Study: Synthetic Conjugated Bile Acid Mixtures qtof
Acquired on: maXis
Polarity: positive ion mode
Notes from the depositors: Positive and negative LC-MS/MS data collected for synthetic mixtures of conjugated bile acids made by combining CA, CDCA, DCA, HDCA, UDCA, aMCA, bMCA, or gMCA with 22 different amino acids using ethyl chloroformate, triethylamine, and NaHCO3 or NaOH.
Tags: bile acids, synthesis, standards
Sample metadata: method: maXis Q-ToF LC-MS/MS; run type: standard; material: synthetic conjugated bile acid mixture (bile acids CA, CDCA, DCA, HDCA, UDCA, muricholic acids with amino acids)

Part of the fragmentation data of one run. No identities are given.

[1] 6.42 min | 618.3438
{123.0419, 39}
{125.9927, 51}
{172.0382, 65}
{184.9678, 34}
{191.9640, 37}
{204.9745, 42}
{234.1006, 29}
{290.9276, 33}
{291.9404, 37}
{292.9321, 50}
{309.9463, 37}
{311.9560, 71}
{331.9564, 59}
{333.9474, 75}
{334.9395, 37}
{351.9615, 47}
{354.9416, 53}
{393.9731, 124}
{413.9803, 118}
{414.9692, 34}
{415.9745, 95}
{449.9943, 34}
{455.9876, 128}
{456.9769, 32}
{457.9961, 32}
{475.9943, 152}
{477.9900, 218}
{528.3126, 999}
{529.3174, 439}
{530.3170, 95}
{540.0083, 660}
{541.0081, 101}
{558.0181, 206}
{559.0164, 44}
{616.3586, 30}
{618.3386, 42}

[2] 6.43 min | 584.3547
{81.0672, 28}
{83.0471, 42}
{120.0794, 51}
{128.9534, 31}
{138.0504, 40}
{163.1445, 27}
{166.0881, 68}
{191.1410, 32}
{193.0924, 35}
{195.1369, 31}
{201.1646, 27}
{206.1603, 28}
{210.1850, 26}
{215.1801, 27}
{229.1033, 38}
{235.1362, 34}
{264.1266, 31}
{293.2299, 27}
{302.1795, 37}
{310.1386, 26}
{322.2720, 32}
{339.2739, 70}
{340.2834, 28}
{345.1931, 36}
{380.2253, 29}
{419.3205, 50}
{494.3264, 999}
{495.2698, 27}
{495.3291, 389}
{496.3409, 763}
{497.1876, 27}
{497.3407, 140}
{497.5718, 41}
{504.3553, 49}
{581.3415, 34}
{584.3528, 138}

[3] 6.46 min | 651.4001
{93.0680, 31}
{121.1021, 30}
{130.0667, 34}
{135.1166, 41}
{146.0596, 32}
{147.0632, 26}
{149.1316, 39}
{159.0928, 94}
{159.1149, 60}
{161.1343, 55}
{175.1498, 49}
{177.1259, 41}
{188.0723, 999}
{189.0754, 170}
{189.1604, 38}
{199.1455, 27}
{201.1667, 46}
{203.1443, 28}
{205.0990, 559}
{206.1023, 71}
{213.1668, 46}
{216.1833, 42}
{225.1682, 31}
{227.1805, 44}
{229.1932, 49}
{257.1931, 33}
{287.1408, 35}
{321.2636, 191}
{322.2670, 38}
{339.2725, 253}
{340.2751, 98}
{357.2809, 26}
{381.2238, 40}
{543.3559, 242}
{544.3593, 95}
{545.3674, 29}

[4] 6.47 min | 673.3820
{133.0271, 20}
{135.0811, 26}
{157.1063, 25}
{184.0764, 22}
{189.1667, 25}
{197.0868, 46}
{200.9545, 34}
{201.9534, 20}
{205.1320, 31}
{210.0555, 36}
{227.0777, 43}
{283.1128, 24}
{286.1063, 21}
{289.1768, 24}
{339.2728, 46}
{386.3246, 25}
{409.2686, 34}
{438.3029, 22}
{458.2902, 27}
{471.3686, 24}
{536.3304, 29}
{543.2827, 27}
{551.3493, 21}
{583.3510, 999}
{584.3539, 312}
{585.3624, 87}
{670.4233, 32}
{673.3763, 102}

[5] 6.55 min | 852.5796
{76.0190, 78}
{85.0631, 40}
{122.0271, 96}
{125.0975, 56}
{135.1159, 38}
{149.1375, 52}
{175.1496, 75}
{177.1302, 39}
{189.1316, 35}
{189.1657, 57}
{201.1686, 34}
{215.1830, 61}
{239.1853, 32}
{321.2590, 430}
{322.2663, 54}
{339.2701, 999}
{340.2727, 209}
{341.2799, 52}
{357.2764, 72}
{358.2896, 42}
{414.2813, 46}
{442.2784, 205}
{443.2762, 48}
{460.2892, 902}
{461.2935, 419}
{462.2929, 62}
{463.2886, 31}
{478.3017, 160}
{479.2972, 35}
{798.5450, 199}
{799.5459, 110}
{800.5460, 52}
{801.5558, 37}
{816.5546, 131}
{817.5626, 45}
{834.5674, 62}

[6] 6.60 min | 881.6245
{87.0538, 101}
{109.1015, 29}
{121.0990, 32}
{133.0607, 539}
{149.1328, 36}
{161.1353, 47}
{201.1702, 36}
{227.1800, 40}
{229.1991, 32}
{243.1793, 35}
{257.1920, 45}
{264.1167, 32}
{269.1395, 29}
{297.2594, 48}
{304.1591, 41}
{321.1713, 40}
{321.2614, 190}
{322.2704, 37}
{339.2688, 460}
{340.2718, 90}
{357.2808, 116}
{358.2837, 57}
{453.3166, 41}
{453.3602, 30}
{454.2975, 331}
{455.2984, 84}
{456.2868, 30}
{471.3232, 999}
{472.3271, 334}
{473.3307, 37}
{489.3279, 70}
{827.6224, 62}
{828.6184, 56}
{845.6327, 114}
{846.6006, 78}
{863.6178, 59}

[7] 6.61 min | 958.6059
{122.0233, 48}
{125.0938, 53}
{135.1170, 44}
{175.1487, 92}
{201.1646, 113}
{215.1843, 172}
{229.1677, 45}
{239.1827, 57}
{253.2037, 48}
{255.2106, 86}
{284.2500, 51}
{309.2590, 248}
{310.2584, 83}
{319.2409, 62}
{321.2595, 279}
{322.2623, 60}
{327.2695, 218}
{337.2535, 133}
{338.2644, 57}
{339.2717, 999}
{340.2750, 239}
{399.2889, 66}
{458.2733, 280}
{459.2748, 103}
{530.2913, 114}
{548.3055, 333}
{549.3114, 97}
{550.3580, 122}
{566.3080, 45}
{796.5307, 44}
{810.6234, 54}
{888.6211, 55}
{889.6139, 59}
{905.5623, 53}
{953.6266, 47}
{954.6414, 207}

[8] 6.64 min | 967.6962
{84.0790, 169}
{129.1014, 127}
{156.1573, 76}
{169.1332, 88}
{201.0858, 76}
{339.1985, 100}
{339.2688, 334}
{340.2665, 195}
{422.3468, 241}
{423.3455, 143}
{440.3712, 88}
{442.2866, 88}
{485.3751, 899}
{486.3737, 358}
{487.3840, 80}
{503.3863, 177}
{557.3848, 135}
{576.4003, 82}
{823.6331, 999}
{824.6379, 505}
{825.6439, 205}
{826.6558, 82}
{841.6459, 649}
{842.6442, 496}
{843.6375, 125}
{859.6682, 97}
{900.5891, 86}
{913.6771, 96}
{914.5548, 103}
{914.6525, 137}
{931.6717, 358}
{932.6789, 92}
{949.6978, 117}
{950.6814, 181}
{951.6959, 86}
{967.7014, 348}

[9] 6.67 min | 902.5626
{107.9907, 65}
{109.1033, 45}
{153.9979, 97}
{166.0858, 59}
{201.1697, 56}
{211.1506, 42}
{215.1801, 66}
{225.1711, 47}
{229.1583, 47}
{231.1803, 54}
{239.1790, 56}
{257.1868, 44}
{321.2599, 266}
{339.2708, 999}
{340.2721, 126}
{341.2862, 49}
{467.3455, 48}
{474.2494, 145}
{486.3395, 88}
{487.3448, 64}
{489.3254, 43}
{492.2587, 415}
{493.2646, 76}
{494.2592, 110}
{510.2634, 103}
{830.5266, 263}
{831.5307, 138}
{832.5273, 49}
{848.5213, 198}
{849.5235, 76}
{850.5254, 67}
{866.5476, 70}
{867.5406, 69}
{898.5655, 95}
{899.5806, 131}
{900.5920, 74}

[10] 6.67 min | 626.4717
{97.1002, 37}
{136.0475, 33}
{177.1264, 32}
{217.1962, 23}
{218.9266, 27}
{243.2101, 26}
{245.1922, 24}
{271.8518, 26}
{277.1337, 30}
{288.9693, 49}
{306.1766, 25}
{321.2605, 52}
{330.7371, 29}
{335.1950, 45}
{339.2763, 35}
{340.2645, 31}
{359.2600, 25}
{388.2372, 25}
{393.9722, 122}
{409.2766, 26}
{441.2388, 27}
{455.9921, 35}
{463.3114, 29}
{467.3357, 50}
{493.2874, 33}
{519.4096, 26}
{541.0040, 48}
{541.0347, 49}
{557.3766, 60}
{558.3799, 27}
{559.0210, 51}
{570.3574, 28}
{622.0302, 52}
{623.0298, 999}
{624.0378, 253}
{624.3239, 25}

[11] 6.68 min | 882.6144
{82.0634, 114}
{133.0593, 672}
{134.0457, 408}
{175.1484, 155}
{201.1656, 175}
{227.9560, 122}
{229.1943, 172}
{251.1277, 100}
{321.2641, 411}
{339.2688, 755}
{340.2745, 258}
{357.2795, 219}
{358.2963, 117}
{414.1802, 100}
{442.2990, 117}
{448.3885, 103}
{454.2981, 294}
{471.3226, 999}
{472.3084, 677}
{472.3547, 164}
{473.3086, 311}
{474.3091, 136}
{489.3305, 114}
{489.3712, 105}
{548.4222, 117}
{647.4760, 103}
{809.6211, 197}
{810.6396, 161}
{827.6309, 197}
{845.6320, 250}
{845.8301, 122}
{846.6365, 194}
{847.6429, 122}
{864.6353, 114}
{878.6014, 297}
{879.5988, 186}

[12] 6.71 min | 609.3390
{80.9467, 46}
{123.0396, 99}
{144.1087, 46}
{149.0477, 36}
{164.0823, 46}
{166.0943, 47}
{183.0578, 46}
{184.8887, 52}
{185.0216, 52}
{221.0838, 50}
{224.8741, 53}
{229.0446, 40}
{235.1348, 55}
{251.1422, 40}
{257.1170, 40}
{260.1456, 36}
{262.8682, 41}
{268.9925, 39}
{285.0090, 89}
{303.0243, 40}
{315.1196, 36}
{346.2438, 39}
{347.3254, 39}
{355.0700, 133}
{357.0660, 96}
{367.1371, 55}
{371.1897, 41}
{377.2593, 40}
{422.3205, 36}
{488.3326, 37}
{547.3510, 39}
{551.3856, 37}
{558.0149, 49}
{607.2629, 41}
{607.3247, 122}
{609.3416, 999}
